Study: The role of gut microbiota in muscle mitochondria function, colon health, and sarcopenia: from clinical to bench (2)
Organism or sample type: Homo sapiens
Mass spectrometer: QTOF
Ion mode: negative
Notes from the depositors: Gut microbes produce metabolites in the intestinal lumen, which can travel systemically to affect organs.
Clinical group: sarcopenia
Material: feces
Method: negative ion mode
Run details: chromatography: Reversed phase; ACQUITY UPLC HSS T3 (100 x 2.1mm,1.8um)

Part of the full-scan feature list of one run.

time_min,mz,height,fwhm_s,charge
4.69,347.149,9.6e2,3,-
4.69,694.276,6.7e2,9,-
4.69,185.118,6.7e2,4,-
4.69,333.140,4.5e2,6,-
4.69,689.224,3.2e2,2,-
4.70,435.204,5.1e2,3,-
4.70,923.476,4.3e2,2,-
4.70,253.107,4.2e2,2,-
4.70,610.331,4.1e2,5,-
4.71,239.129,9.2e2,6,-
4.71,615.314,7.5e2,9,-
4.71,693.258,7.2e2,6,-
4.71,707.323,6.9e2,5,1
4.71,627.337,6.8e2,6,-
4.71,382.162,6.4e2,4,-
4.71,689.285,5.7e2,6,-
4.71,483.189,4.8e2,11,-
4.71,401.216,4.4e2,3,-
4.71,627.292,3.8e2,3,-
4.71,590.301,3.7e2,3,-
4.71,690.332,3.1e2,4,-
4.72,679.311,4.9e2,8,-
4.72,672.322,3.5e2,4,-
4.72,189.957,2.9e2,4,-
4.73,199.133,5.5e2,3,-
4.73,200.129,5.0e2,3,-
4.73,255.124,4.4e2,5,-
4.73,652.294,3.4e2,6,-
4.73,199.098,1.9e3,4,-
4.73,461.159,1.1e3,4,-
4.73,491.169,9.5e2,3,1
4.73,225.113,8.1e2,3,-
4.73,306.119,6.9e2,3,-
4.73,607.147,6.3e2,3,-
4.73,405.157,4.1e2,7,-
4.73,736.238,3.8e2,7,-
4.74,380.146,1.6e3,3,-
4.74,335.961,1.1e3,4,-
4.74,389.163,7.9e2,26,-
4.74,337.959,7.7e2,3,-
4.74,589.302,6.6e2,9,-
4.74,911.485,6.2e2,3,-
4.74,453.295,5.0e2,3,-
4.74,398.153,5.0e2,8,-
4.74,473.158,4.3e2,2,-
4.74,565.212,3.6e2,3,-
4.74,643.332,3.4e2,9,-
4.74,543.141,3.4e2,4,-
4.74,408.222,3.1e2,6,-
4.75,484.207,1.7e3,3,1
4.75,155.108,8.9e2,4,-
4.75,909.462,7.3e2,3,1
4.75,406.207,6.7e2,7,-
4.76,160.040,6.4e2,3,-
4.76,415.184,3.4e2,2,-
4.76,249.977,3.0e2,3,-
4.77,471.210,6.9e2,8,-
4.77,713.281,6.5e2,11,-
4.77,351.098,4.7e2,3,-
4.77,616.322,3.7e2,8,-
4.78,465.179,5.7e2,6,-
4.78,391.211,5.5e2,5,-
4.78,605.296,4.0e2,2,-
4.78,721.311,3.9e2,4,-
4.78,425.182,3.7e2,10,-
4.78,365.196,3.2e2,6,-
4.79,345.134,7.0e2,4,-
4.79,381.139,5.6e2,5,-
4.79,433.157,3.6e2,2,-
4.80,355.142,1.6e3,3,1
4.80,479.264,1.0e3,3,-
4.80,417.132,9.7e2,3,-
4.80,542.259,6.7e2,2,-
4.80,486.124,4.7e2,3,-
4.80,420.129,4.6e2,4,-
4.80,409.189,3.4e2,6,-
4.81,357.154,1.9e3,4,-
4.81,291.171,1.3e3,4,-
4.81,321.178,1.3e3,4,-
4.81,337.165,1.2e3,3,-
4.81,301.107,7.0e2,3,-
4.81,303.171,6.9e2,3,-
4.81,359.155,6.6e2,4,-
4.81,494.145,4.9e2,2,-
4.81,307.165,4.7e2,6,-
4.81,387.238,4.0e2,6,-
4.82,271.155,1.0e3,4,-
4.82,349.129,1.0e3,3,-
4.82,400.168,4.7e2,4,-
4.82,419.148,4.0e2,3,-
4.82,134.098,3.8e2,3,-
4.82,413.163,3.4e2,3,-
4.82,377.158,2.9e2,2,-
4.83,500.238,8.9e2,4,1
4.83,575.285,8.1e2,3,-
4.83,563.234,4.4e2,3,-
4.83,336.157,3.2e2,2,-
4.83,725.234,1.1e3,3,1
4.83,607.146,6.8e2,3,-
4.83,620.279,5.0e2,3,-
4.83,672.019,4.4e2,2,-
4.83,345.227,4.3e2,10,-
4.83,621.326,2.9e2,8,-
4.84,545.156,1.9e3,3,1
4.84,543.141,1.2e3,3,1
4.84,687.243,9.3e2,3,1
4.84,299.129,9.2e2,3,-
4.84,533.224,7.9e2,6,-
4.84,750.238,7.0e2,3,-
4.84,623.173,6.2e2,4,-
4.84,238.109,3.9e2,2,-
4.84,506.205,3.5e2,5,-
4.84,636.041,3.5e2,2,-
4.84,595.201,3.1e2,2,-
4.85,634.043,6.4e2,3,-
4.85,568.145,6.3e2,4,-
4.85,432.241,5.3e2,4,-
4.85,345.181,4.4e2,2,-
4.85,585.309,3.8e2,2,-
4.85,448.280,2.8e2,3,-
4.86,426.187,7.8e2,3,-
4.86,113.097,6.3e2,12,-
4.86,379.212,3.9e2,2,-
4.86,505.150,3.5e2,4,-
4.87,475.139,3.0e2,9,-
4.88,672.218,1.0e3,4,1
4.88,502.218,4.5e2,22,-
4.88,427.100,1.5e3,3,1
4.88,358.092,1.3e3,4,-
4.88,475.946,1.2e3,3,-
4.88,473.949,1.2e3,3,-
4.88,609.223,1.1e3,6,1
4.88,907.446,1.1e3,4,1
4.88,411.075,9.0e2,4,-
4.88,645.198,4.8e2,6,-
4.88,583.180,3.6e2,3,-
4.88,227.129,3.5e2,6,-
4.89,281.103,9.9e2,3,-
4.89,437.972,6.7e2,4,-
4.89,295.155,5.4e2,3,-
4.89,115.077,3.9e2,19,-
4.89,477.943,3.8e2,2,-
4.90,484.207,7.2e2,6,-
4.90,486.223,5.6e2,12,-
4.90,429.198,3.8e2,5,-
4.90,571.250,3.6e2,16,-
4.91,593.168,1.2e3,4,1
4.91,577.137,9.7e2,3,1
4.91,459.145,5.8e2,3,-
4.91,606.031,5.6e2,3,-
4.91,640.006,5.2e2,3,-
4.91,1073.507,5.0e2,3,1
4.92,513.129,1.1e3,5,-
4.92,604.033,8.7e2,4,-
4.92,642.006,3.7e2,3,-
4.92,443.172,3.1e2,4,-
4.93,437.301,5.1e2,5,-
4.93,254.058,4.9e2,3,-
4.93,568.056,3.2e2,4,-
4.93,514.891,3.0e2,5,-
4.93,453.094,1.2e3,4,-
4.93,417.118,1.1e3,3,-
4.93,511.115,6.7e2,5,-
4.93,445.129,6.6e2,4,-
4.93,521.346,5.1e2,2,-
4.93,475.149,4.3e2,3,-
4.93,455.092,4.1e2,3,-
4.93,691.352,3.6e2,5,-
4.94,500.203,9.9e2,11,1
4.94,331.122,7.8e2,4,-
4.94,179.035,5.3e2,2,-
4.95,121.029,6.0e2,4,-
4.95,686.339,4.5e2,5,-
4.95,189.957,2.8e2,4,-
4.96,257.166,1.3e3,3,-
4.96,428.202,1.2e3,3,-
4.96,289.192,1.0e3,3,-
4.96,138.020,1.0e3,14,-
4.96,333.180,5.9e2,6,-
4.96,383.889,5.4e2,15,-
4.96,610.331,4.0e2,9,-
4.96,981.015,2.7e2,6,-
4.97,401.183,8.0e2,3,-
4.97,643.331,2.9e2,6,-
4.98,139.113,1.9e3,8,-
4.98,325.977,8.0e2,8,-
4.98,363.949,5.5e2,9,-
4.98,302.055,5.1e2,6,-
4.98,387.192,3.5e2,2,-
4.98,384.177,3.1e2,3,-
4.98,286.087,2.8e2,5,-
4.98,363.182,2.8e2,2,-
4.98,269.175,1.9e3,3,-
4.98,351.217,1.3e3,3,1
4.98,491.284,1.1e3,8,-
4.98,327.975,5.6e2,9,-
4.98,305.149,5.0e2,3,-
4.98,273.077,4.8e2,3,-
4.99,589.301,1.6e3,4,1
4.99,261.150,7.7e2,3,-
